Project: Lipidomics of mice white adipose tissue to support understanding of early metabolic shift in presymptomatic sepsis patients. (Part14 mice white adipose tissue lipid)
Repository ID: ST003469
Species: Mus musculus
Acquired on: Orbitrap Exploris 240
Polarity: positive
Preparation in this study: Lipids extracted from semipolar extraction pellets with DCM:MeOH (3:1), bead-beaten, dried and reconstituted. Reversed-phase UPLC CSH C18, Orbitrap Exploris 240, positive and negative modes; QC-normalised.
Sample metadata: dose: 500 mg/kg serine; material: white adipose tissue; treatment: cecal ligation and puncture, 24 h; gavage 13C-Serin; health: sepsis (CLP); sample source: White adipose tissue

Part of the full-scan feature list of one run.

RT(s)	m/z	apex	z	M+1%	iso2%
215	521.118	2.1e7	1	46	31
218	723.588	6.4e6	1	47	13
218	362.298	2.8e6	2	50	-
222	476.329	3.0e6	1	35	4
223	532.391	1.1e7	1	34	7
223	459.302	3.2e6	1	31	6
224	540.426	9.3e6	1	37	-
225	445.120	1.6e7	1	31	26
225	315.093	4.7e6	-	-	-
226	702.213	1.0e9	1	66	51
226	730.245	4.6e7	1	62	50
226	667.176	1.9e7	1	49	42
226	758.276	1.7e7	1	71	54
226	685.187	1.2e7	1	67	51
226	723.142	1.2e7	1	63	47
226	371.101	1.1e7	1	40	19
226	744.262	1.0e7	1	66	60
226	355.070	6.0e6	1	34	17
226	223.064	5.9e6	-	-	-
226	707.168	5.3e6	1	64	70
226	429.089	3.7e6	1	46	-
226	297.082	3.4e6	-	-	-
226	463.131	3.2e6	1	30	-
226	299.062	2.8e6	-	-	-
227	202.078	2.1e7	1	11	-
227	203.086	3.9e6	-	-	-
227	593.158	4.7e6	-	-	-
227	594.158	3.0e6	-	-	-
227	629.195	2.6e6	-	-	-
228	628.194	2.8e6	-	-	-
239	688.162	3.1e6	1	59	45
240	410.318	1.0e7	1	29	5
242	432.300	3.3e6	1	29	5
248	667.176	5.1e6	1	64	42
248	704.213	4.7e6	1	45	19
248	297.279	3.8e6	1	19	3
250	596.223	8.4e7	1	53	36
250	519.139	1.2e7	1	47	30
250	503.887	4.4e6	2	61	-
262	762.180	9.2e6	1	69	54
269	552.197	1.0e7	1	51	32
271	424.333	8.9e6	1	29	5
271	423.326	3.5e6	-	-	-
272	801.552	1.3e7	1	54	16
272	822.482	7.3e6	1	51	21
272	829.584	4.5e6	1	59	18
274	751.619	2.6e6	1	46	12
275	612.163	3.8e7	1	58	41
277	554.442	4.2e6	1	34	9
285	552.197	5.9e6	1	42	34
286	371.101	3.0e6	1	35	-
287	776.232	7.9e8	1	73	60
287	804.264	2.8e7	1	70	55
287	832.295	1.8e7	1	70	57
287	741.195	1.0e7	1	71	56
287	797.161	8.6e6	1	74	61
287	781.186	3.5e6	1	59	46
287	803.244	3.2e6	-	-	-
287	777.159	2.9e6	-	-	-
287	445.120	2.8e6	-	-	-
287	299.062	2.7e6	1	27	-
288	202.078	2.1e7	1	10	-
288	818.281	7.7e6	1	76	69
288	203.086	4.6e6	-	-	-
288	355.070	2.7e6	-	-	-
291	726.530	9.9e6	1	53	11
291	670.468	8.0e6	1	42	12
297	762.180	1.5e7	1	72	59
302	568.457	4.2e6	1	37	9
320	762.180	1.1e7	1	73	58
321	790.211	3.4e6	1	69	59
327	670.242	8.4e7	1	62	45
327	593.158	2.7e6	1	58	33
347	686.182	2.1e7	1	64	49
355	626.215	1.3e7	1	59	42
362	756.554	5.9e6	-	-	-
369	806.569	1.0e7	1	50	16
370	757.557	3.1e6	-	-	-
371	850.251	5.5e8	1	81	69
371	906.314	1.6e7	1	81	76
371	892.300	7.7e6	1	59	58
371	871.180	5.7e6	1	77	75
371	815.213	4.1e6	1	75	77
371	355.070	2.8e6	1	31	-
373	878.282	3.3e7	1	79	65
373	202.078	1.2e7	1	11	-
373	850.336	3.1e6	-	-	-
377	626.216	3.5e6	1	54	42
381	730.245	2.8e6	1	71	52
381	702.214	9.9e6	1	64	49
384	782.569	3.1e7	1	49	14
384	754.562	6.4e6	1	53	-
384	698.499	5.5e6	1	46	12
396	723.143	3.9e6	1	65	57
396	702.214	3.4e7	1	66	49
396	730.245	1.3e7	1	63	49
396	595.137	6.6e6	1	52	38
396	744.260	4.5e6	1	70	50
396	707.169	4.3e6	1	65	52
396	667.177	3.2e6	1	68	45
400	759.588	6.6e6	1	42	10
400	570.547	2.8e6	1	37	9
401	369.352	3.7e6	1	29	6
402	744.554	4.6e6	1	46	14
406	703.575	1.2e8	1	46	13
407	725.557	4.3e6	1	42	13
412	806.569	1.9e7	1	53	28
412	740.522	2.8e6	1	49	17
417	706.538	2.8e6	1	44	11
424	738.647	5.7e6	1	45	12
428	836.544	4.7e6	1	53	17
432	772.292	2.7e6	1	75	58
433	744.260	5.9e7	1	70	53
434	732.554	9.9e6	1	44	12
436	536.165	8.5e6	1	48	32
441	904.591	6.0e6	1	55	19
444	782.569	9.6e7	1	50	14
444	764.522	6.2e6	1	48	17
444	804.551	3.7e6	1	45	-
450	554.478	2.8e6	1	39	10
454	760.201	9.9e6	1	74	59
455	908.293	2.7e6	1	82	67
455	880.262	6.1e6	1	81	65
455	705.591	5.4e6	1	49	15
456	852.230	7.2e6	1	79	66
457	790.538	3.5e6	1	56	17
458	808.585	2.2e7	1	52	15
459	812.544	5.6e6	1	55	18
462	776.232	9.5e6	1	63	55
462	202.078	3.8e6	1	9	-
463	758.569	3.4e8	1	47	13
463	780.551	1.5e7	1	49	-
463	741.195	6.0e6	1	62	49
463	796.525	3.6e6	1	44	-
463	804.264	2.9e6	1	71	74
472	700.234	1.1e7	1	66	51
476	430.380	1.8e7	1	30	5
476	429.373	9.6e6	-	-	-
476	452.362	3.8e6	1	29	8
476	784.585	9.5e7	1	49	14
476	788.544	4.9e6	1	54	21
476	806.567	3.0e6	1	47	-
477	740.522	6.7e6	1	47	14
477	580.494	3.1e6	1	38	10
486	924.270	3.2e8	1	89	80
486	966.316	4.4e6	1	89	76
487	952.301	1.6e7	1	87	82
487	980.333	1.4e7	1	90	83
487	202.078	5.2e6	1	14	-
488	850.251	3.4e6	1	84	63
491	766.538	6.7e6	1	50	16
494	753.613	6.1e7	1	45	11
494	852.230	7.7e6	1	76	67
494	880.262	4.7e6	-	-	-
494	881.262	4.2e6	1	81	46
494	908.293	4.2e6	1	81	75
495	752.607	3.9e6	-	-	-
497	810.600	4.2e6	1	50	14
497	716.523	1.1e7	1	46	13
499	766.575	8.6e6	1	50	14
502	748.528	1.1e7	1	50	13
511	634.541	4.9e6	1	52	10
512	606.509	1.7e7	1	42	10
512	611.465	9.4e6	1	43	10
512	627.439	6.9e6	1	41	13
513	742.538	1.2e7	1	46	13
526	768.590	5.8e6	1	48	14
537	772.585	5.8e6	1	48	13
538	794.606	4.1e6	1	53	15
540	674.572	8.4e6	1	46	12
540	688.587	2.8e6	-	-	-
541	615.498	2.8e6	1	49	12
542	632.525	7.6e7	1	42	10
542	637.480	3.1e7	1	42	10
542	660.556	2.2e7	1	44	11
542	653.454	2.0e7	1	43	13
542	1251.971	2.7e6	-	-	-
543	724.527	2.2e7	1	48	12
544	810.601	5.0e6	1	53	15
547	731.606	5.3e6	1	45	13
548	744.590	1.3e7	1	46	12
550	834.601	8.7e6	1	57	19
555	750.543	4.4e6	1	52	14
556	734.569	5.0e7	1	46	12
559	632.525	5.1e6	1	43	11
559	637.480	2.8e6	1	39	9
561	770.606	4.5e6	1	50	12
571	700.528	4.3e6	1	48	13
574	703.470	4.1e6	1	56	17
574	710.572	3.2e6	1	49	13
575	760.585	1.0e8	1	48	13
575	682.541	9.0e6	1	48	12
575	687.496	5.1e6	1	45	12
575	782.567	3.0e6	1	44	-
575	818.279	4.3e7	1	80	63
577	610.184	7.7e6	1	58	41
586	611.609	3.7e6	1	45	14
588	538.519	9.8e6	1	45	12
588	520.509	6.9e6	1	39	13
588	560.501	3.9e6	1	46	13
591	792.554	9.6e6	1	55	17
591	832.582	3.4e6	1	49	15
592	810.600	8.8e7	1	52	15
593	786.601	3.4e7	1	49	15
594	834.220	4.1e6	1	76	62
595	894.186	8.8e6	1	83	73
599	836.617	2.6e6	-	-	-
600	604.442	3.1e6	1	33	10
602	582.509	2.1e7	1	38	8
602	587.465	1.4e7	1	39	9
602	603.439	7.7e6	-	-	-
603	610.541	4.0e6	1	42	10
615	984.236	3.2e6	1	87	78
616	786.601	4.7e8	1	49	14
616	808.583	1.9e7	1	50	-
616	824.556	4.8e6	1	51	20
619	679.470	5.4e6	-	-	-
619	663.496	8.2e6	1	40	12
620	718.538	5.2e6	1	48	16
620	658.541	2.2e7	1	49	13
621	812.616	1.1e7	1	51	-
622	629.454	2.7e7	1	42	14
622	1203.971	1.0e7	1	79	35
622	337.274	3.4e6	1	28	-
622	608.525	1.8e8	1	41	10
622	613.480	5.3e7	1	41	9
622	650.572	8.0e6	1	43	12
622	591.498	6.4e6	1	39	11
622	1044.203	2.6e6	1	104	100
623	637.560	7.8e6	-	-	-
623	573.487	6.8e6	1	42	10
623	311.258	2.8e6	1	19	-
626	636.556	1.9e7	-	-	-
628	774.253	6.8e6	1	73	-
630	776.252	4.1e6	1	49	-
633	834.220	2.0e7	1	81	68
633	862.251	2.7e6	-	-	-
634	1057.351	5.6e6	1	62	30
635	684.556	6.8e6	1	48	-
635	1040.331	3.8e6	-	-	-
635	689.512	3.5e6	1	58	-
636	998.289	1.9e8	1	94	89
636	1026.320	1.2e7	1	95	87
636	770.560	5.2e6	-	-	-
637	1054.351	9.9e6	1	105	103
637	202.078	5.4e6	-	-	-
637	1041.333	4.1e6	1	80	49
638	768.554	3.6e7	1	50	-
638	764.574	4.7e6	1	48	15
639	736.543	8.6e7	1	53	14
639	663.454	3.3e7	1	47	13
639	680.480	2.5e7	1	44	11
639	1398.989	3.3e6	1	97	44
639	722.528	1.3e7	1	52	15
639	744.553	6.1e6	1	40	13
639	685.436	3.7e6	1	51	12
641	708.512	2.2e7	1	53	14
657	662.572	5.0e7	1	46	12
657	690.603	7.4e6	-	-	-
658	608.525	2.2e7	-	-	-
660	609.528	8.3e6	-	-	-
661	634.540	1.6e9	1	44	10
661	639.496	1.2e8	1	44	10
661	617.514	6.3e7	1	40	9
661	337.274	2.3e7	1	23	-
661	1256.003	2.1e7	1	82	43
661	676.588	1.8e7	1	50	13
661	635.571	9.6e6	1	13	-
661	635.473	3.6e6	-	-	-
661	1361.062	2.7e6	-	-	-
661	691.607	3.8e6	1	27	-
662	655.470	5.3e7	1	44	14
662	720.590	3.3e7	1	42	11
662	599.503	1.9e7	1	40	9
662	660.556	8.9e6	1	52	-
662	774.601	4.3e6	-	-	-
663	744.554	6.1e7	1	49	13
663	634.568	1.8e7	-	-	-
663	701.465	3.2e6	-	-	-
663	812.616	1.3e7	1	49	15
663	202.078	1.1e7	1	12	-
666	752.559	4.6e6	1	57	-
666	776.559	4.3e6	1	51	14
676	746.606	7.8e6	1	47	12
690	834.220	4.6e6	1	79	67
704	658.541	3.3e6	1	45	-
709	660.556	7.5e6	1	47	-
710	665.512	3.1e6	1	47	11
711	800.616	4.4e6	1	52	16
712	702.544	2.7e6	1	42	10
716	634.541	3.4e6	1	42	-
717	622.541	3.0e6	1	43	9
722	684.556	3.5e6	-	-	-
724	752.559	6.9e6	1	48	13
731	759.638	2.8e6	1	50	14
739	762.601	3.4e6	1	48	-
742	684.203	4.2e6	1	65	50
756	589.480	6.6e6	1	42	8
756	584.525	6.6e6	1	39	8
758	892.298	2.5e7	1	82	69
758	896.296	4.8e6	1	45	14
758	605.454	3.6e6	1	38	12
760	895.297	9.2e6	-	-	-
761	811.669	7.9e6	1	53	16
763	788.616	3.0e7	1	50	14
768	686.572	3.0e6	1	50	-
777	660.556	6.7e6	1	47	-
777	665.511	2.9e6	-	-	-
786	691.528	2.6e6	1	44	13
787	984.237	6.2e6	1	95	89
787	676.551	5.6e6	1	44	12
788	686.572	9.7e6	1	53	14
789	652.588	1.1e7	1	49	12
789	666.603	3.6e6	1	46	-
790	610.540	9.6e8	1	42	9
790	615.496	1.4e8	1	42	10
790	575.503	3.9e7	1	41	8
790	1208.002	3.9e7	1	82	36
790	631.470	3.7e7	1	42	13
790	313.274	3.3e7	1	22	2
790	593.514	2.2e7	1	42	9
790	774.253	6.3e6	-	-	-
790	263.237	3.5e6	1	20	-
790	667.177	2.8e6	1	61	-
791	639.575	8.3e6	1	26	-
791	775.254	5.5e6	1	65	32
792	1101.339	1.3e7	1	83	57
792	1100.337	1.1e7	-	-	-
792	1118.347	2.9e6	-	-	-
793	1072.308	4.1e8	1	101	99
793	1129.371	3.4e7	1	96	66
793	1128.370	2.9e7	-	-	-
793	1234.018	1.2e7	1	77	-
793	1114.347	8.7e6	1	96	102
793	1073.157	3.3e6	-	-	-
793	1113.334	3.3e6	-	-	-
793	814.634	6.7e6	1	52	-
794	1041.303	3.1e6	-	-	-
795	664.587	4.1e7	1	47	11
795	202.078	2.9e7	1	11	-
795	662.572	2.5e7	1	59	-
795	985.237	1.2e7	1	75	47
795	984.236	1.1e7	-	-	-
795	203.086	5.5e6	-	-	-
795	1044.203	3.4e6	1	81	-
795	703.483	3.1e6	-	-	-
795	636.556	2.6e9	1	44	10
795	641.511	1.9e8	1	43	10
795	619.530	7.0e7	1	46	13
795	339.289	4.0e7	1	23	-
795	337.274	3.8e7	1	27	-
795	746.570	2.2e7	1	51	13
795	848.272	1.9e7	1	80	66
796	601.519	8.0e7	1	46	9
796	1260.034	4.4e7	1	85	40
796	1255.078	5.0e6	1	75	-
797	657.485	4.4e7	1	42	14
797	692.618	7.8e6	1	46	-
797	678.604	2.1e7	1	44	12
797	702.568	6.6e6	1	56	-
797	388.394	3.0e6	-	-	-
797	712.586	2.9e6	-	-	-
798	799.668	2.9e6	1	65	-
799	773.653	2.8e6	1	52	-
800	813.685	3.4e6	1	46	14
801	536.613	7.7e6	1	42	9
802	662.572	2.4e7	1	42	-
803	690.603	5.5e6	1	50	-
803	708.511	2.7e6	-	-	-
803	686.572	2.8e6	1	51	-
805	1100.267	3.5e6	1	102	109
805	603.496	3.0e6	1	45	-
805	598.541	2.8e6	1	46	-
805	1044.204	3.8e6	1	104	96
805	802.632	3.2e6	1	47	11
805	1134.254	2.6e6	-	-	-
806	748.621	5.0e6	1	46	12
807	667.527	1.2e7	1	45	11
807	683.501	5.3e6	1	43	14
807	799.669	4.5e6	1	52	14
807	704.619	2.6e6	1	49	13
808	624.557	8.8e6	-	-	-
808	629.512	6.6e6	-	-	-
808	645.486	2.7e6	-	-	-
810	786.308	3.0e6	1	73	51
811	984.237	1.1e7	1	92	89
811	1040.299	4.9e6	1	96	88
814	924.270	8.5e6	1	84	79
814	625.560	3.8e6	1	22	-
814	630.515	2.8e6	1	21	-
816	966.317	8.6e7	1	91	80
816	1022.380	5.1e6	1	97	84
816	730.574	4.4e6	1	43	13
816	655.527	9.7e6	1	43	8
816	982.257	4.8e6	1	91	-
817	650.572	1.5e7	1	44	8
817	671.501	5.5e6	1	41	-
818	1146.326	3.2e8	1	110	-
818	1202.389	2.7e7	1	115	-
818	1188.365	8.4e6	1	99	80
